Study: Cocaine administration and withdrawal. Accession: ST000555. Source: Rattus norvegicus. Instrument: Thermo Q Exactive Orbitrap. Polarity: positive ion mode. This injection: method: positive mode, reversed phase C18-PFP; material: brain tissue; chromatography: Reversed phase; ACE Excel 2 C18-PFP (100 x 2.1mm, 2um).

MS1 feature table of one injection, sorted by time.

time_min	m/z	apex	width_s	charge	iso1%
3.63	352.3	6.1e4	2	1	25
3.63	273.2	4.4e4	5	-	-
3.63	394.2	4.0e4	2	-	-
3.63	235.1	3.3e4	3	-	-
3.63	938.5	3.2e4	5	-	-
3.63	669.0	3.0e4	2	-	-
3.63	141.2	2.9e4	13	-	-
3.64	905.6	4.5e4	4	-	-
3.64	704.4	3.3e4	5	-	-
3.64	797.2	3.1e4	3	-	-
3.64	158.2	3.0e4	6	-	-
3.64	942.3	2.8e4	7	-	-
3.64	345.2	4.0e4	2	-	-
3.64	913.4	3.4e4	6	1	89
3.64	895.5	3.2e4	4	-	-
3.64	834.6	2.8e4	4	-	-
3.65	401.9	8.2e4	5	-	-
3.65	403.7	6.2e4	2	-	-
3.65	784.3	4.6e4	2	-	-
3.65	384.3	4.3e4	2	-	-
3.65	940.0	4.0e4	2	-	-
3.65	121.1	3.7e4	10	-	-
3.65	835.4	3.3e4	2	-	-
3.66	392.8	9.0e4	2	-	-
3.66	460.4	5.1e4	2	-	-
3.66	909.6	4.7e4	3	1	32
3.66	212.4	3.7e4	4	-	-
3.66	206.2	3.2e4	10	-	-
3.66	382.1	3.5e4	4	-	-
3.66	540.5	3.4e4	3	-	-
3.67	786.8	3.9e4	4	-	-
3.67	721.5	3.4e4	4	1	51
3.67	314.0	2.9e4	5	-	-
3.68	318.3	3.2e4	3	-	-
3.68	787.1	9.2e4	3	-	-
3.68	298.0	8.2e4	3	-	-
3.68	806.2	5.8e4	4	-	-
3.68	387.2	4.0e4	3	-	-
3.68	403.0	3.5e4	4	-	-
3.68	321.9	2.8e4	3	-	-
3.68	842.8	2.8e4	2	-	-
3.69	183.0	1.2e5	4	-	-
3.69	429.9	9.8e4	3	-	-
3.69	394.2	8.1e4	2	-	-
3.69	395.2	8.0e4	3	-	-
3.69	431.0	6.6e4	2	-	-
3.69	409.1	5.5e4	2	1	45
3.69	360.2	5.5e4	4	-	-
3.69	866.4	5.2e4	2	-	-
3.69	805.6	5.0e4	4	-	-
3.69	555.9	4.7e4	1	-	-
3.69	363.2	4.7e4	3	-	-
3.69	289.9	4.0e4	4	-	-
3.69	190.1	3.8e4	3	-	-
3.69	408.1	3.6e4	3	-	-
3.69	557.6	3.1e4	2	-	-
3.69	811.2	3.0e4	4	-	-
3.69	316.2	3.0e4	3	-	-
3.69	411.2	2.9e4	3	-	-
3.69	547.6	2.8e4	2	-	-
3.70	415.8	1.0e5	3	-	-
3.70	312.8	7.9e4	2	-	-
3.70	359.2	6.3e4	3	-	-
3.70	407.0	6.1e4	2	-	-
3.70	400.0	6.0e4	2	-	-
3.70	828.1	5.8e4	3	-	-
3.70	361.2	5.2e4	3	-	-
3.70	476.3	4.3e4	4	-	-
3.70	429.0	4.0e4	2	-	-
3.70	398.8	3.5e4	3	-	-
3.70	326.5	3.4e4	3	-	-
3.70	383.3	3.3e4	4	-	-
3.70	374.2	3.1e4	3	-	-
3.70	404.1	2.9e4	3	-	-
3.70	536.2	2.8e4	2	-	-
3.71	414.7	8.9e4	2	-	-
3.71	955.3	5.4e4	3	-	-
3.71	276.2	3.6e4	3	-	-
3.71	315.2	3.5e4	3	-	-
3.71	913.9	2.9e4	3	-	-
3.71	378.0	1.0e5	2	1	35
3.71	954.6	9.0e4	3	-	-
3.71	345.2	4.8e4	3	-	-
3.71	406.2	4.3e4	3	-	-
3.71	346.3	3.3e4	3	-	-
3.71	784.7	2.7e4	2	-	-
3.72	377.1	6.9e4	2	-	-
3.72	915.8	5.7e4	2	-	-
3.72	376.1	4.7e4	3	-	-
3.72	918.9	4.2e4	5	-	-
3.72	923.5	4.2e4	6	1	87
3.72	937.9	2.9e4	5	1	58
3.72	562.4	4.4e4	4	-	-
3.72	749.5	3.0e4	5	-	-
3.73	250.1	3.8e4	2	-	-
3.74	185.2	1.0e5	16	-	-
3.74	881.6	6.2e4	2	-	-
3.74	710.4	3.6e4	4	-	-
3.74	800.2	2.8e4	2	-	-
3.75	852.5	6.3e4	3	1	42
3.75	903.8	5.7e4	3	-	-
3.75	934.4	4.2e4	5	1	57
3.75	375.1	3.7e4	4	-	-
3.75	208.2	3.2e4	8	-	-
3.75	504.4	3.2e4	2	-	-
3.76	446.0	1.1e5	2	-	-
3.76	900.8	6.8e4	3	-	-
3.76	940.1	4.5e4	2	-	-
3.76	428.3	3.9e4	3	-	-
3.76	852.0	3.9e4	4	1	69
3.76	936.3	3.6e4	8	-	-
3.76	933.1	3.4e4	3	-	-
3.76	907.4	3.3e4	4	-	-
3.76	823.9	3.3e4	3	-	-
3.76	866.5	3.3e4	3	-	-
3.77	436.9	1.1e5	2	-	-
3.77	889.5	1.0e5	3	-	-
3.77	893.3	1.0e5	2	1	71
3.77	584.4	5.5e4	3	-	-
3.77	902.9	5.2e4	4	-	-
3.77	878.8	5.0e4	2	1	74
3.77	915.9	4.9e4	4	-	-
3.77	911.2	4.8e4	2	1	91
3.77	447.9	4.4e4	2	-	-
3.77	941.9	4.1e4	2	-	-
3.77	896.0	3.6e4	6	-	-
3.77	962.8	3.5e4	4	-	-
3.77	938.2	3.4e4	3	1	50
3.77	929.4	3.3e4	3	-	-
3.77	959.3	3.1e4	5	-	-
3.77	946.3	3.0e4	2	1	84
3.77	906.1	2.9e4	2	-	-
3.77	944.3	2.8e4	3	-	-
3.77	913.0	5.7e4	3	-	-
3.77	893.9	5.4e4	4	-	-
3.77	909.9	4.6e4	4	-	-
3.77	832.5	4.0e4	3	1	62
3.77	847.9	3.5e4	2	-	-
3.77	958.6	3.0e4	2	-	-
3.77	955.7	2.8e4	5	-	-
3.78	887.7	8.3e4	4	-	-
3.78	890.0	5.6e4	2	-	-
3.78	193.2	5.3e4	5	-	-
3.78	271.9	5.3e4	3	-	-
3.78	340.4	4.8e4	4	-	-
3.78	998.3	4.6e4	4	1	80
3.78	755.7	3.3e4	4	-	-
3.78	941.0	3.1e4	3	-	-
3.78	953.4	3.0e4	7	-	-
3.78	928.7	2.9e4	5	-	-
3.78	845.8	2.8e4	2	-	-
3.79	898.7	8.4e4	2	-	-
3.79	843.4	3.7e4	3	-	-
3.79	131.2	3.2e4	41	-	-
3.79	606.6	5.3e4	3	-	-
3.79	871.8	4.9e4	6	-	-
3.79	230.1	4.2e4	4	-	-
3.79	882.8	4.0e4	4	-	-
3.79	909.2	2.9e4	2	1	91
3.80	97.9	7.4e4	116	-	-
3.80	930.3	6.2e4	3	-	-
3.80	228.1	5.3e4	3	-	-
3.80	460.1	4.3e4	3	-	-
3.80	868.6	3.5e4	3	-	-
3.80	526.3	3.2e4	3	-	-
3.81	872.7	7.8e4	3	1	64
3.81	458.9	7.8e4	2	-	-
3.81	874.7	7.4e4	2	1	77
3.81	858.8	6.4e4	3	1	29
3.81	779.5	5.9e4	3	1	64
3.81	952.9	4.7e4	3	-	-
3.81	351.0	4.6e4	3	-	-
3.81	455.4	4.0e4	2	1	35
3.81	814.6	3.8e4	4	-	-
3.81	316.2	3.7e4	4	-	-
3.81	864.5	3.6e4	3	-	-
3.81	882.4	2.9e4	3	-	-
3.81	469.9	4.7e4	2	-	-
3.81	862.9	4.4e4	3	-	-
3.81	871.1	4.3e4	2	-	-
3.81	450.2	3.9e4	3	-	-
3.81	929.2	3.5e4	2	-	-
3.81	451.0	2.7e4	2	-	-
3.82	206.2	6.8e4	3	-	-
3.82	724.9	6.6e4	3	1	34
3.82	317.2	5.6e4	4	-	-
3.82	189.1	4.4e4	3	-	-
3.82	714.8	2.8e4	5	-	-
3.83	333.3	7.4e4	2	-	-
3.83	952.7	3.5e4	6	1	62
3.84	716.6	5.4e4	1	-	-
3.84	188.1	4.3e4	46	-	-
3.84	157.2	4.0e4	6	-	-
3.84	799.8	3.6e4	3	1	29
3.84	352.1	1.2e5	2	1	24
3.84	628.2	5.9e4	3	-	-
3.84	850.2	4.6e4	3	1	52
3.84	629.2	4.3e4	4	-	-
3.84	657.1	3.8e4	2	1	56
3.84	927.6	3.6e4	2	-	-
3.84	412.2	3.6e4	2	-	-
3.84	631.2	3.6e4	2	-	-
3.84	411.2	3.4e4	3	-	-
3.84	966.0	3.0e4	6	-	-
3.85	625.0	1.1e5	2	-	-
3.85	907.9	9.7e4	3	-	-
3.85	619.7	9.3e4	2	1	47
3.85	626.1	9.2e4	2	-	-
3.85	627.1	7.0e4	2	-	-
3.85	634.7	5.7e4	4	-	-
3.85	325.3	5.5e4	2	-	-
3.85	480.5	5.5e4	2	-	-
3.85	920.0	4.2e4	5	-	-
3.85	403.1	4.1e4	4	-	-
3.85	921.4	3.9e4	2	-	-
3.85	631.8	3.7e4	3	-	-
3.85	651.9	3.5e4	2	-	-
3.85	921.9	3.4e4	4	-	-
3.85	656.1	3.3e4	3	-	-
3.85	978.0	3.1e4	4	-	-
3.85	496.2	3.1e4	5	-	-
3.85	497.1	3.0e4	4	-	-
3.85	850.7	3.0e4	10	1	80
3.85	415.1	3.0e4	3	-	-
3.85	652.8	3.0e4	3	-	-
3.86	324.3	1.1e5	3	-	-
3.86	401.1	7.1e4	3	-	-
3.86	402.1	6.9e4	3	-	-
3.86	472.3	5.7e4	2	1	44
3.86	410.1	4.9e4	3	-	-
3.86	922.8	4.2e4	2	1	70
3.86	926.2	3.6e4	3	-	-
3.86	618.6	3.6e4	3	-	-
3.86	386.2	3.5e4	2	-	-
3.86	483.1	3.2e4	3	-	-
3.86	405.1	3.0e4	3	-	-
3.86	406.1	3.0e4	2	-	-
3.86	777.5	2.8e4	3	-	-
3.86	480.9	9.4e4	2	-	-
3.86	404.1	5.5e4	3	-	-
3.86	492.0	5.0e4	2	-	-
3.86	650.4	4.6e4	4	-	-
3.86	455.4	3.5e4	2	1	42
3.86	414.2	3.5e4	2	-	-
3.86	497.9	3.0e4	2	-	-
3.87	222.1	4.0e4	5	-	-
3.87	148.1	3.1e4	37	-	-
3.88	101.2	3.9e4	44	-	-
3.88	190.2	3.1e4	6	-	-
3.88	848.8	7.4e4	3	1	60
3.88	838.4	5.2e4	3	-	-
3.88	865.1	3.1e4	7	-	-
3.89	846.3	8.7e4	3	-	-
3.90	846.9	7.5e4	3	1	77
3.90	845.9	6.7e4	3	-	-
3.90	832.6	6.5e4	3	1	60
3.90	504.3	5.5e4	2	-	-
3.90	861.6	3.7e4	3	-	-
3.91	147.1	1.2e5	7	-	-
3.91	512.1	1.2e5	2	-	-
3.91	983.5	5.8e4	4	1	51
3.91	839.1	5.1e4	3	-	-
3.91	856.0	4.9e4	4	1	82
3.91	852.2	4.4e4	2	-	-
3.91	895.1	4.3e4	5	-	-
3.91	494.3	4.1e4	3	-	-
3.91	984.8	3.9e4	6	-	-
3.91	672.5	3.7e4	3	-	-
3.91	513.7	3.6e4	3	-	-
3.91	284.0	2.9e4	3	-	-
3.91	860.8	2.8e4	4	-	-
3.91	972.8	1.1e5	4	1	34
3.91	306.2	9.9e4	4	1	22
3.91	293.1	6.0e4	3	-	-
3.91	977.7	5.7e4	4	-	-
3.91	177.1	5.6e4	8	-	-
3.91	159.2	5.4e4	4	-	-
3.91	191.2	5.1e4	4	-	-
3.91	795.1	4.4e4	4	1	49
3.91	975.7	4.2e4	3	-	-
3.91	810.5	3.9e4	3	-	-
3.91	274.2	3.6e4	3	-	-
3.91	824.1	3.1e4	2	-	-
3.91	807.9	2.9e4	4	1	70
3.91	674.8	2.9e4	4	-	-
3.91	816.4	2.8e4	3	-	-
3.92	795.5	6.3e4	3	1	35
3.92	996.9	6.1e4	4	1	63
3.92	985.8	5.7e4	3	-	-
3.92	968.2	5.6e4	2	1	81
3.92	146.3	4.9e4	15	-	-
3.92	903.3	4.8e4	2	-	-
3.92	797.5	4.1e4	4	1	52
3.92	898.9	3.6e4	6	-	-
3.92	779.5	3.5e4	4	-	-
3.92	975.2	3.4e4	4	-	-
3.92	837.9	3.2e4	3	-	-
3.92	937.3	3.1e4	3	-	-
3.92	952.7	3.1e4	2	-	-
3.92	673.6	2.8e4	3	-	-
3.93	901.0	6.7e4	4	1	85
3.93	900.0	5.3e4	3	-	-
3.93	294.2	5.1e4	4	-	-
3.93	966.6	4.7e4	3	1	81
3.93	976.2	4.6e4	5	-	-
3.93	963.9	4.2e4	4	-	-
3.93	909.2	3.8e4	4	1	78
3.93	821.5	3.7e4	5	-	-
3.93	970.7	3.7e4	3	1	78
3.93	844.2	3.6e4	3	-	-
3.93	892.7	3.5e4	4	-	-
3.93	843.3	3.3e4	3	-	-
3.93	939.7	3.2e4	5	-	-
3.93	933.9	3.1e4	4	1	58
3.93	841.9	8.1e4	3	-	-
3.93	887.0	7.3e4	4	1	38
3.93	904.6	7.1e4	3	1	36
3.93	164.1	6.6e4	9	-	-
3.93	965.2	5.2e4	4	-	-
3.93	850.2	4.7e4	3	-	-
3.93	317.1	4.2e4	3	-	-
3.93	318.2	4.2e4	3	-	-
3.93	942.6	4.1e4	4	-	-
3.93	854.9	4.1e4	3	-	-
3.93	526.4	4.0e4	3	-	-
3.93	821.2	3.7e4	4	-	-
3.93	822.2	3.6e4	3	-	-
3.93	997.4	3.1e4	2	-	-
3.93	944.6	3.0e4	5	-	-
3.93	694.6	2.9e4	6	-	-
3.94	836.0	1.2e5	3	1	36
3.94	900.5	9.9e4	3	1	84
3.94	896.4	7.7e4	3	1	55
3.94	892.2	6.3e4	4	1	79
3.94	524.8	6.1e4	2	-	-
3.94	890.9	5.5e4	3	-	-
3.94	203.1	5.3e4	5	-	-
3.94	824.6	5.2e4	2	-	-
3.94	536.0	4.6e4	2	1	26
3.94	972.3	3.7e4	6	-	-
3.94	854.0	3.6e4	4	-	-
3.94	852.4	3.4e4	4	-	-
3.94	219.1	3.2e4	15	-	-
3.94	279.1	3.0e4	10	-	-
3.94	912.3	3.0e4	3	-	-
3.94	225.1	3.0e4	4	-	-
3.94	839.6	2.8e4	1	-	-
3.95	305.1	4.5e4	2	-	-
3.96	857.9	3.3e4	3	-	-
3.96	778.9	2.9e4	3	-	-
3.96	864.5	2.8e4	3	-	-
3.96	103.2	5.1e4	106	-	-
3.96	242.0	4.9e4	3	-	-
3.98	546.8	7.1e4	2	-	-
3.98	538.4	5.2e4	2	-	-
3.98	299.2	4.0e4	2	-	-
3.98	862.0	3.9e4	4	-	-
3.98	919.0	2.9e4	3	-	-
3.98	822.8	2.8e4	2	-	-
3.99	298.2	5.2e4	3	-	-
3.99	428.3	2.8e4	3	-	-
3.99	995.7	2.8e4	3	-	-
4.00	768.8	7.2e4	2	-	-
4.00	775.7	6.8e4	2	-	-
4.00	786.0	4.9e4	3	-	-
4.00	786.8	4.0e4	4	-	-
4.00	776.4	3.4e4	4	1	74
4.00	878.2	3.3e4	4	1	75
4.00	773.3	3.3e4	4	-	-
4.00	794.7	2.8e4	3	-	-
4.00	773.8	7.5e4	3	-	-
4.00	768.3	6.9e4	3	-	-
4.00	789.1	5.4e4	3	-	-
4.00	739.1	3.3e4	3	-	-
4.00	570.3	3.1e4	3	1	36
4.00	791.5	2.9e4	3	-	-
4.00	788.6	2.8e4	4	-	-
4.01	936.8	4.8e4	3	1	56
4.01	560.3	3.5e4	2	-	-
4.01	334.2	3.4e4	2	-	-
4.01	208.0	3.4e4	20	-	-
4.01	340.3	3.3e4	4	-	-
4.01	184.3	3.0e4	3	-	-
4.01	925.7	2.7e4	1	-	-
4.02	578.1	1.2e5	3	-	-
4.02	957.5	1.0e5	3	-	-
4.02	951.7	8.4e4	3	-	-
4.02	160.2	5.3e4	13	-	-
4.02	966.0	4.5e4	4	1	42
4.02	936.4	3.4e4	5	1	77
4.03	958.1	6.3e4	4	1	63
4.03	569.0	4.2e4	3	-	-
4.03	789.5	3.8e4	4	-	-
4.03	966.6	3.6e4	3	-	-
4.03	973.2	3.3e4	5	1	87
4.04	916.6	6.1e4	3	1	34
4.04	851.5	3.9e4	3	-	-
4.04	944.1	3.7e4	3	-	-
4.04	960.5	3.6e4	2	-	-
4.04	953.6	3.5e4	6	-	-
